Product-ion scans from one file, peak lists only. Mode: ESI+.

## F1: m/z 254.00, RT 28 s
* (155.020,29)
* (183.017,48)
* (184.014,21)
* (196.994,42)
* (198.014,137)
* (208.018,30)
* (208.996,29)
* (211.032,19)
* (212.022,44)
* (226.011,101)
* (236.056,96)
* (237.042,53)
* (239.077,19)
* (253.996,999)

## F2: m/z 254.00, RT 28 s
* (155.021,208)
* (181.009,122)
* (183.020,347)
* (184.014,153)
* (196.998,317)
* (198.017,999)
* (208.013,208)
* (208.997,213)
* (211.032,137)
* (212.023,323)
* (226.015,736)
* (236.063,696)
* (237.042,390)
* (239.078,131)

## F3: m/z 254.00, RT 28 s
* (155.020,212)
* (181.008,128)
* (183.017,341)
* (184.009,148)
* (196.996,309)
* (198.014,999)
* (208.011,211)
* (208.998,211)
* (211.036,142)
* (212.020,317)
* (226.013,731)
* (236.055,697)
* (237.039,387)
* (239.070,130)

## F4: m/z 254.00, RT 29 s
* (155.022,212)
* (181.001,125)
* (183.018,329)
* (184.005,150)
* (196.996,302)
* (198.011,999)
* (208.008,212)
* (208.993,218)
* (211.026,145)
* (212.021,311)
* (226.009,741)
* (236.051,697)
* (237.039,402)
* (239.068,136)

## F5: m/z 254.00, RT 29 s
* (155.013,220)
* (181.004,129)
* (183.020,329)
* (184.007,150)
* (196.996,307)
* (198.011,999)
* (208.008,215)
* (208.995,227)
* (211.031,154)
* (212.018,323)
* (226.012,732)
* (236.052,740)
* (237.036,398)
* (239.068,140)

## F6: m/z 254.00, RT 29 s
* (155.016,214)
* (181.004,124)
* (183.015,334)
* (184.003,150)
* (196.994,300)
* (198.012,999)
* (208.006,213)
* (208.995,225)
* (211.030,155)
* (212.021,323)
* (226.010,727)
* (236.051,736)
* (237.038,404)
* (239.064,144)

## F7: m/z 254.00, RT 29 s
* (155.021,218)
* (181.010,128)
* (183.013,339)
* (184.001,153)
* (196.995,304)
* (198.011,999)
* (208.007,210)
* (208.992,231)
* (211.032,157)
* (212.015,326)
* (226.006,731)
* (236.053,749)
* (237.044,423)
* (239.058,148)

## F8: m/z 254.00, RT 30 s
* (155.016,214)
* (181.010,130)
* (183.012,329)
* (184.002,151)
* (196.992,299)
* (198.012,999)
* (208.014,217)
* (208.989,231)
* (211.029,146)
* (212.016,334)
* (226.011,742)
* (236.051,751)
* (237.049,433)
* (239.059,151)

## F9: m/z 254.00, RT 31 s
* (155.013,195)
* (181.019,127)
* (183.018,328)
* (184.014,149)
* (196.992,284)
* (198.010,999)
* (208.013,237)
* (209.002,245)
* (211.026,122)
* (212.012,348)
* (226.012,755)
* (236.060,745)
* (237.054,435)
* (239.084,145)

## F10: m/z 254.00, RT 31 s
* (155.021,194)
* (181.027,127)
* (183.018,332)
* (184.008,152)
* (196.993,273)
* (198.005,999)
* (208.013,230)
* (209.003,247)
* (211.100,117)
* (212.013,349)
* (226.018,737)
* (236.062,754)
* (237.055,439)
* (239.089,147)

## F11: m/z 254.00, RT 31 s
* (155.020,198)
* (181.021,127)
* (183.021,341)
* (184.012,151)
* (196.990,282)
* (198.006,999)
* (208.017,218)
* (209.000,249)
* (211.082,120)
* (212.009,354)
* (226.012,749)
* (236.062,761)
* (237.054,437)
* (239.083,142)

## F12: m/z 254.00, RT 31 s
* (155.020,27)
* (183.021,45)
* (184.016,22)
* (196.997,39)
* (198.006,136)
* (208.023,32)
* (209.000,33)
* (211.086,17)
* (212.014,49)
* (226.014,106)
* (236.068,104)
* (237.054,59)
* (239.086,20)
* (253.998,999)

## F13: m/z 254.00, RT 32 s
* (155.022,27)
* (183.021,44)
* (184.017,20)
* (196.994,42)
* (198.006,139)
* (208.023,31)
* (208.996,32)
* (211.031,17)
* (212.014,49)
* (226.013,107)
* (236.072,102)
* (237.057,59)
* (239.089,19)
* (253.998,999)

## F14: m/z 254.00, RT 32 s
* (155.015,196)
* (181.036,129)
* (183.018,323)
* (184.015,149)
* (196.993,292)
* (198.004,999)
* (208.024,222)
* (208.999,214)
* (211.036,122)
* (212.015,341)
* (226.016,763)
* (236.065,730)
* (237.059,434)
* (239.090,139)

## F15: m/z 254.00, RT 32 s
* (155.019,190)
* (181.037,127)
* (183.019,318)
* (184.018,143)
* (197.002,300)
* (198.006,999)
* (208.025,215)
* (208.999,216)
* (211.097,125)
* (212.012,337)
* (226.014,754)
* (236.064,715)
* (237.058,425)
* (239.087,133)

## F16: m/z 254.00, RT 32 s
* (155.019,190)
* (181.032,135)
* (183.016,308)
* (184.014,138)
* (197.000,296)
* (198.004,999)
* (208.017,218)
* (209.001,212)
* (211.029,129)
* (212.007,346)
* (226.006,766)
* (236.064,715)
* (237.055,420)
* (239.081,145)

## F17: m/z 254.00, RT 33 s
* (155.023,194)
* (181.028,140)
* (183.015,317)
* (184.016,139)
* (197.007,292)
* (198.003,999)
* (208.014,215)
* (209.073,221)
* (211.018,130)
* (212.015,348)
* (226.010,756)
* (236.062,715)
* (237.060,415)
* (239.087,147)

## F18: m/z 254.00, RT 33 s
* (155.017,193)
* (181.023,134)
* (183.011,329)
* (184.005,146)
* (197.005,297)
* (198.003,999)
* (208.026,225)
* (209.000,215)
* (211.081,137)
* (212.009,344)
* (226.011,733)
* (236.070,735)
* (237.062,408)
* (239.083,146)

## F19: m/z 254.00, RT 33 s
* (155.018,196)
* (181.028,138)
* (183.008,335)
* (184.007,151)
* (197.004,299)
* (198.001,999)
* (208.024,241)
* (208.999,214)
* (211.021,136)
* (212.010,343)
* (226.013,755)
* (236.068,739)
* (237.062,424)
* (239.073,151)

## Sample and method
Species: Xenorhabdus nematophila
Mass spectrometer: LTQ Velos
Study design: Siderophores (desferrioxamines) were collected from Xenorhabdus nematophila and analysed by LC-MS/MS for molecular networking. The runs appear to be HPLC fractions of culture extracts, with no defined treatment groups.
Method: LTQ Velos LC-MS/MS
Dataset: desferrioxamine Xenorhabdus
Repository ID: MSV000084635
